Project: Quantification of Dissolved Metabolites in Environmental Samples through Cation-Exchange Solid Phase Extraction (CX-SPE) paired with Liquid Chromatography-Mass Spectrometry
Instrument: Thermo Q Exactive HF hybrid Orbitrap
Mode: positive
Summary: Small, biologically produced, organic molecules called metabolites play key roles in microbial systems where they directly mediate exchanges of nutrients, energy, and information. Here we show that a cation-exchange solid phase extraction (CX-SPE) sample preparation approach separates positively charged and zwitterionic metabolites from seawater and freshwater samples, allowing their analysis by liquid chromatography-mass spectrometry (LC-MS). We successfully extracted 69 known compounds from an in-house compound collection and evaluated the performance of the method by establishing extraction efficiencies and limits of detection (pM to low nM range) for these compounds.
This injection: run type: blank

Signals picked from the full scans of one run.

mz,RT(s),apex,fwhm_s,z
132.077,709,2.5e4,15,-
130.050,709,1.9e4,9,-
76.040,710,5.2e4,17,-
87.045,711,1.8e4,12,-
117.066,712,6.8e4,18,-
365.106,713,8.1e4,65,1
167.107,714,1.8e4,58,-
214.127,714,1.8e4,52,-
578.275,714,1.5e4,17,-
360.150,715,3.2e4,72,-
109.102,715,1.6e4,27,-
156.113,716,1.6e4,7,-
98.985,717,1.8e4,65,-
169.097,717,1.5e4,15,-
464.993,718,1.8e4,51,-
275.278,718,1.8e4,59,-
291.069,718,1.7e4,17,-
279.903,719,2.1e4,116,-
378.863,720,2.3e4,85,-
242.223,720,1.8e4,56,-
148.097,721,1.6e4,36,-
107.967,722,1.5e4,71,-
113.108,723,9.6e4,15,-
114.103,723,7.9e4,4,-
130.098,723,7.7e4,4,-
102.067,723,7.2e4,7,-
99.092,723,6.3e4,14,-
154.098,723,5.6e4,4,-
117.103,723,5.4e4,8,-
168.113,723,5.0e4,16,-
137.082,723,4.6e4,4,-
169.109,723,4.4e4,7,-
152.118,723,3.4e4,15,-
116.082,723,3.1e4,7,-
139.098,723,3.0e4,16,-
167.093,723,3.0e4,14,-
99.067,723,3.0e4,14,-
128.119,723,2.9e4,21,-
144.113,723,2.9e4,18,-
155.093,723,2.7e4,7,-
184.108,723,2.4e4,15,-
170.129,723,2.2e4,19,-
133.064,723,2.0e4,11,-
88.088,723,1.9e4,17,-
180.114,723,1.7e4,22,-
176.140,723,1.6e4,78,-
127.051,723,1.6e4,17,-
158.097,723,1.5e4,20,-
304.176,723,1.5e4,25,-
262.901,723,1.5e4,30,-
198.085,724,1.7e4,10,-
301.885,724,1.5e4,19,-
106.053,725,4.0e4,45,-
133.063,726,1.9e4,5,-
218.937,727,8.6e4,100,-
294.952,727,6.9e4,117,-
82.946,727,3.9e4,245,-
134.045,727,3.7e4,17,-
176.103,727,3.5e4,19,-
322.868,727,2.7e4,63,-
335.979,727,2.2e4,167,-
178.009,727,1.7e4,17,-
422.870,727,1.5e4,19,-
300.885,728,6.2e4,95,-
336.862,728,2.2e4,102,-
128.071,728,1.7e4,33,-
536.166,728,1.5e4,8,-
135.102,728,1.5e4,24,-
401.888,729,1.5e4,44,-
121.076,730,1.6e4,49,-
130.958,730,1.5e4,46,-
115.123,731,3.6e4,75,-
169.109,731,3.2e4,4,-
156.113,731,3.0e4,3,-
170.093,731,2.6e4,19,-
274.997,731,2.6e4,10,-
141.102,731,2.3e4,69,-
139.098,731,2.0e4,52,-
89.108,731,1.6e4,6,-
416.374,732,1.5e4,56,-
347.139,734,4.0e4,10,-
148.926,735,8.0e4,10,-
201.033,735,6.3e4,12,-
157.950,736,1.0e5,10,-
369.038,736,3.2e4,11,-
153.114,737,3.7e4,6,-
184.108,737,1.8e4,6,-
207.124,737,1.7e4,21,-
170.129,737,1.6e4,18,-
148.112,740,1.6e4,78,-
140.959,745,7.5e4,120,-
204.913,745,1.8e4,23,-
175.098,745,1.6e4,52,-
161.129,746,4.4e4,153,-
318.901,746,2.2e4,41,-
240.919,748,3.3e4,76,-
276.895,748,2.1e4,86,-
402.884,748,1.7e4,53,-
131.163,748,1.6e4,28,-
224.100,749,1.7e4,223,-
